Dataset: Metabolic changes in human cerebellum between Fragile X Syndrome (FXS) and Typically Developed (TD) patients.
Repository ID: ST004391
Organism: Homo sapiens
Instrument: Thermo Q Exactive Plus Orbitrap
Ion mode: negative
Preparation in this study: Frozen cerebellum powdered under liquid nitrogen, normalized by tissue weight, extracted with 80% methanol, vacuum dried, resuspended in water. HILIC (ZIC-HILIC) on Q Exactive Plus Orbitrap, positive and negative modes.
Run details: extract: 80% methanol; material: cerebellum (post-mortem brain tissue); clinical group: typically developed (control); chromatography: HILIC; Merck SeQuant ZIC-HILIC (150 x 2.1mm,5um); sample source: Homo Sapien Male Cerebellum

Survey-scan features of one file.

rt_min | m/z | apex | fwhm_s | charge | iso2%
14.77 | 115.075 | 5.9e5 | 7 | - | -
14.77 | 107.035 | 3.8e5 | 6 | - | -
14.84 | 106.040 | 8.3e5 | 9 | - | -
14.84 | 115.075 | 6.3e5 | 4 | - | -
14.84 | 91.021 | 2.6e5 | 16 | - | -
14.86 | 121.028 | 2.5e5 | 15 | - | -
14.89 | 166.053 | 4.9e5 | 4 | - | -
14.94 | 109.039 | 2.8e5 | 6 | - | -
14.96 | 115.075 | 6.5e5 | 9 | - | -
14.98 | 107.035 | 5.3e5 | 6 | - | -
14.98 | 166.053 | 5.1e5 | 6 | - | -
14.98 | 145.051 | 2.9e5 | 9 | - | -
15.06 | 94.979 | 4.5e5 | 48 | - | -
15.08 | 80.964 | 2.4e5 | 12 | - | -
15.11 | 166.053 | 5.3e5 | 12 | - | -
15.13 | 91.021 | 2.5e5 | 4 | - | -
15.18 | 146.024 | 2.6e5 | 107 | - | -
15.20 | 143.107 | 3.8e5 | 10 | - | -
15.23 | 115.075 | 6.0e5 | 4 | - | -
15.25 | 91.021 | 2.5e5 | 10 | - | -
15.27 | 166.053 | 4.9e5 | 7 | - | -
15.30 | 115.075 | 6.0e5 | 6 | - | -
15.35 | 107.035 | 4.2e5 | 10 | - | -
15.37 | 96.968 | 2.4e5 | 10 | - | -
15.42 | 121.028 | 2.7e5 | 29 | - | -
15.42 | 91.021 | 2.4e5 | 6 | - | -
15.44 | 94.979 | 4.8e5 | 17 | - | -
15.49 | 107.035 | 5.8e5 | 7 | 1 | -
15.52 | 106.040 | 1.4e6 | 26 | 1 | 1
15.52 | 166.053 | 5.5e5 | 23 | - | -
15.52 | 145.051 | 3.1e5 | 9 | - | -
15.54 | 143.107 | 3.8e5 | 10 | - | -
15.59 | 116.927 | 3.7e6 | 10 | - | -
15.59 | 89.023 | 7.4e5 | 73 | - | -
15.59 | 91.021 | 2.6e5 | 10 | - | -
15.64 | 94.979 | 4.5e5 | 42 | - | -
15.69 | 107.035 | 6.0e5 | 6 | 1 | -
15.69 | 132.056 | 3.4e5 | 29 | 1 | -
15.69 | 148.051 | 2.4e5 | 10 | 1 | -
15.78 | 166.053 | 5.0e5 | 7 | - | -
15.83 | 115.075 | 6.7e5 | 13 | - | -
15.83 | 107.035 | 4.1e5 | 12 | - | -
15.86 | 91.021 | 2.4e5 | 6 | - | -
15.90 | 143.107 | 4.0e5 | 26 | - | -
15.95 | 109.039 | 5.1e5 | 12 | - | -
15.95 | 83.024 | 3.7e5 | 29 | - | -
15.95 | 148.051 | 2.4e5 | 6 | - | -
16.00 | 166.053 | 5.2e5 | 12 | - | -
16.10 | 106.040 | 1.8e6 | 15 | 1 | 1
16.10 | 107.035 | 7.4e5 | 12 | - | -
16.10 | 145.051 | 4.1e5 | 6 | - | -
16.10 | 143.107 | 4.0e5 | 9 | - | -
16.10 | 132.056 | 4.0e5 | 20 | - | -
16.12 | 121.028 | 2.9e5 | 33 | - | -
16.12 | 100.984 | 2.3e5 | 7 | - | -
16.15 | 115.075 | 6.7e5 | 12 | - | -
16.15 | 80.964 | 2.5e5 | 10 | - | -
16.27 | 100.984 | 3.4e5 | 9 | - | -
16.27 | 91.021 | 2.6e5 | 25 | - | -
16.36 | 136.051 | 2.5e5 | 12 | - | -
